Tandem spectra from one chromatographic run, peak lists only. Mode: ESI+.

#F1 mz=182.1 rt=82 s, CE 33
164.9 (100), 135.9 (26)

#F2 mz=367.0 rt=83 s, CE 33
186.1 (100), 182.1 (94), 165.0 (11), 168.9 (11), 140.1 (4), 136.0 (4), 185.2 (2)

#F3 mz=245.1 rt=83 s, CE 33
113.0 (100)

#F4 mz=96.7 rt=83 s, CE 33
96.9 (100), 69.0 (1)

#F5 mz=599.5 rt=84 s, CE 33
219.1 (100), 542.5 (79), 516.4 (73), 543.6 (24), 517.4 (18), 556.5 (17), 188.0 (14), 363.4 (12), 437.6 (9), 220.2 (8), 419.3 (6), 581.6 (6), 557.4 (5), 568.6 (4), 170.1 (4), 257.4 (3), 201.2 (3), 582.6 (3), 569.4 (3), 239.2 (2), 364.2 (2), 438.6 (2)

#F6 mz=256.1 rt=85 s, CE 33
238.9 (100)

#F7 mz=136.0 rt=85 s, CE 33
118.8 (100), 135.9 (38), 89.0 (4), 107.0 (2)

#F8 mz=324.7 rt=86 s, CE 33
307.2 (100), 163.0 (68), 293.1 (53), 306.1 (48), 292.0 (46), 190.9 (26), 289.0 (23), 311.0 (21), 279.2 (20), 180.2 (19), 310.1 (17), 287.5 (14), 264.9 (13), 296.0 (11), 305.5 (11), 314.8 (10), 181.3 (10), 308.2 (9), 273.7 (8), 190.0 (8), 315.5 (8), 261.2 (7)

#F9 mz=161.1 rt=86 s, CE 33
144.0 (100), 106.9 (28), 161.1 (9), 131.9 (7), 106.0 (5), 130.0 (3), 146.1 (2), 118.0 (2)

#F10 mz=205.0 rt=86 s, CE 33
188.0 (100), 187.3 (50), 186.0 (14), 170.1 (10), 169.1 (2)

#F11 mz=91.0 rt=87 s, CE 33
90.9 (100), 72.9 (4)

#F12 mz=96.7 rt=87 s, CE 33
96.9 (100), 95.9 (60)

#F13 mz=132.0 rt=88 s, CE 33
86.0 (100), 132.0 (19), 114.0 (2), 89.9 (2)

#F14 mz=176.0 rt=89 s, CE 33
130.0 (100), 145.9 (8), 159.1 (7), 158.0 (6), 134.0 (3), 157.0 (3), 119.9 (3)

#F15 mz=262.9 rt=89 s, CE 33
131.9 (100), 231.0 (21), 187.0 (8), 173.1 (7), 249.1 (7), 86.1 (6), 245.2 (5), 217.0 (3), 244.2 (2)

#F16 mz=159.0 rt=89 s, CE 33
159.0 (100), 141.0 (4), 118.1 (3), 142.1 (2), 127.9 (2), 140.1 (2), 132.0 (2), 102.0 (1), 83.9 (1), 144.0 (1), 131.0 (1), 130.1 (1), 126.9 (1), 126.0 (1)

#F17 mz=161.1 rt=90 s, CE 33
144.1 (100), 106.9 (25), 161.0 (10), 132.0 (7), 105.8 (6), 143.2 (4), 130.0 (4), 146.1 (3), 118.0 (2)

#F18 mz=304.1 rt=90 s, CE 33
286.9 (100), 199.1 (21), 285.2 (3)

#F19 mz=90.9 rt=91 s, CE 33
90.9 (100), 62.0 (5)

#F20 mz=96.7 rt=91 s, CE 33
96.9 (100), 69.0 (1), 79.0 (1)

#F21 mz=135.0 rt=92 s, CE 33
88.9 (100), 135.1 (5)

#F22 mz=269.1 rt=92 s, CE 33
135.1 (100), 89.0 (5)

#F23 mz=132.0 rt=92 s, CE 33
85.9 (100), 132.1 (4)

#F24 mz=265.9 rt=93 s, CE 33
135.1 (100), 132.1 (99), 234.0 (93), 176.0 (44), 190.0 (44), 257.5 (31), 247.3 (29), 249.2 (26), 250.9 (24), 248.1 (23), 252.1 (22), 233.2 (15), 220.2 (15), 209.5 (10), 191.7 (10), 238.1 (10), 208.5 (9), 219.3 (9), 216.2 (9), 188.9 (8), 135.9 (7), 223.2 (6)

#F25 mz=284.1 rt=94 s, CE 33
151.9 (100)

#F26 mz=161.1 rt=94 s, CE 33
144.0 (100), 107.0 (26), 161.1 (14), 106.0 (8), 131.9 (7), 143.0 (5), 129.9 (4), 146.1 (3), 118.1 (2), 133.0 (2)

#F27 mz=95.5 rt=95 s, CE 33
94.9 (100), 95.9 (75)

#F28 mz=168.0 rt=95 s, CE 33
151.0 (100)

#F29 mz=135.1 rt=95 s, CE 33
88.9 (100), 135.0 (4)

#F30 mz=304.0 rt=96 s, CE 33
287.0 (100), 199.0 (23), 286.2 (20), 285.1 (4), 133.1 (4), 111.1 (2), 215.1 (2)

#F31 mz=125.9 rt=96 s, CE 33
108.9 (100), 126.0 (13)

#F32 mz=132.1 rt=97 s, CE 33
85.9 (100), 132.0 (48), 113.9 (5), 112.8 (3), 115.0 (2)

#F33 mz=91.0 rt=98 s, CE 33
90.8 (100), 61.8 (4), 73.0 (2)

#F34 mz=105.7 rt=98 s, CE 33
106.0 (100), 87.8 (9), 72.9 (7), 89.0 (7), 86.8 (4), 77.1 (2), 59.7 (1), 77.8 (1), 74.0 (1), 75.0 (1), 62.9 (1)

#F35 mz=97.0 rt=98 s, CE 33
96.9 (100), 95.9 (44)

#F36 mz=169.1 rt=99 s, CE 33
152.0 (100), 123.0 (23), 141.0 (2)

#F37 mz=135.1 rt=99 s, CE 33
89.0 (100), 135.1 (10)

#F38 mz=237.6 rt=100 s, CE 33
213.1 (100), 185.2 (49), 71.9 (32), 147.1 (17), 219.2 (10), 214.2 (8), 226.1 (7), 129.1 (6), 186.2 (5), 130.0 (5), 84.1 (3), 228.6 (3), 220.4 (3)

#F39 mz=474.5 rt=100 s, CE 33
262.2 (100), 226.1 (22), 244.1 (16), 375.3 (16), 328.2 (12), 245.0 (11), 147.0 (11), 456.4 (8), 263.3 (8), 213.1 (7), 439.4 (6), 227.2 (4), 209.1 (4), 185.1 (3), 376.4 (3), 329.3 (2)

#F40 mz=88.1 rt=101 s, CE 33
87.9 (100), 71.0 (1)

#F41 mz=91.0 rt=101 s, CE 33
90.9 (100), 62.0 (2)

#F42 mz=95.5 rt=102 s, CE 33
94.9 (100), 95.9 (84)

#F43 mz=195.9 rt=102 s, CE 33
163.8 (100), 163.0 (18), 178.1 (7), 177.1 (7), 181.8 (6), 179.1 (3)

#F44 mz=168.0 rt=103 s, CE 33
150.9 (100), 150.2 (10), 135.0 (9), 120.8 (4), 148.9 (4), 140.2 (2)

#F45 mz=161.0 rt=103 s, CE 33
143.9 (100), 106.9 (22), 88.0 (21), 161.1 (10), 131.9 (9), 105.9 (7), 143.1 (7), 130.0 (4), 133.1 (3), 142.0 (3), 146.1 (2)

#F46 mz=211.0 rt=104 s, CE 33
192.9 (100), 177.9 (82), 174.8 (35), 88.1 (29), 194.1 (9), 164.1 (7), 178.9 (4), 148.9 (4), 135.2 (4), 165.1 (3), 173.4 (3), 195.8 (3), 182.0 (3), 174.1 (2)

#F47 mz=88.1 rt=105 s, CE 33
88.0 (100), 70.9 (1)

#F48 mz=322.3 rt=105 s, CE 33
305.3 (100), 248.2 (30), 234.2 (23), 306.3 (18), 155.0 (14), 177.1 (14), 265.2 (12), 304.4 (11), 146.1 (7), 172.1 (4), 235.2 (3), 249.3 (3), 129.0 (3), 251.2 (3), 112.0 (3), 157.1 (2)

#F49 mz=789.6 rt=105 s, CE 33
732.6 (100), 706.6 (73), 733.7 (31), 707.7 (30), 627.5 (28), 746.6 (25), 285.2 (9), 758.6 (7), 747.7 (7), 771.7 (6), 628.6 (5), 447.5 (4), 391.5 (3), 609.8 (3), 267.3 (2), 570.6 (2)

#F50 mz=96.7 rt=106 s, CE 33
96.9 (100), 69.0 (1)

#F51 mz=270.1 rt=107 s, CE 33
252.9 (100), 251.3 (4)

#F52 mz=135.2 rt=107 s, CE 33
89.0 (100), 135.1 (13), 90.8 (2)

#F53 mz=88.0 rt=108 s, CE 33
88.0 (100), 71.0 (1)

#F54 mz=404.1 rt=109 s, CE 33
305.2 (100), 233.1 (51), 314.0 (37), 224.1 (24), 386.2 (19), 313.3 (11), 162.9 (11), 359.4 (8), 358.3 (4), 184.1 (3), 144.9 (2), 324.9 (2)

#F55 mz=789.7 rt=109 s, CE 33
732.5 (100), 706.6 (93), 733.6 (42), 707.7 (34), 627.6 (27), 746.7 (18), 758.7 (13), 628.6 (8), 771.6 (8), 747.7 (6), 447.6 (5), 391.4 (4), 772.8 (3), 759.8 (2)

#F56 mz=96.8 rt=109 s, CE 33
97.0 (100), 95.9 (38)

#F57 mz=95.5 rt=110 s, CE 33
95.8 (100), 78.0 (1)

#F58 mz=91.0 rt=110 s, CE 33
91.0 (100), 62.0 (4)

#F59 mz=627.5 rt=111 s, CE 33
570.6 (100), 544.6 (65), 219.1 (37), 571.6 (29), 584.5 (25), 545.6 (17), 585.6 (7), 596.5 (5), 465.5 (5), 188.1 (4), 391.4 (4), 220.2 (3)

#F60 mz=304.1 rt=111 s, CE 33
286.8 (100), 199.1 (19), 285.3 (3), 229.1 (3), 111.0 (2)

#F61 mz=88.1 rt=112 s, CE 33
87.9 (100), 71.0 (1)

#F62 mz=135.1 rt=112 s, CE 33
88.9 (100), 135.1 (18), 87.9 (3), 106.9 (2)

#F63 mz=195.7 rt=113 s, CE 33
163.9 (100), 162.9 (22), 177.1 (11), 178.1 (8), 179.1 (7), 89.0 (3), 182.0 (3), 133.0 (3), 154.2 (3), 152.2 (2), 166.9 (2), 181.3 (2)

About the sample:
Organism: Nicotiana tabacum
Strain: White Burley
Method: LC-MS positive ion mode, Thermo LTQ
Material: leaf
Study: M-CMV infected Nicotiana tabacum
Accession: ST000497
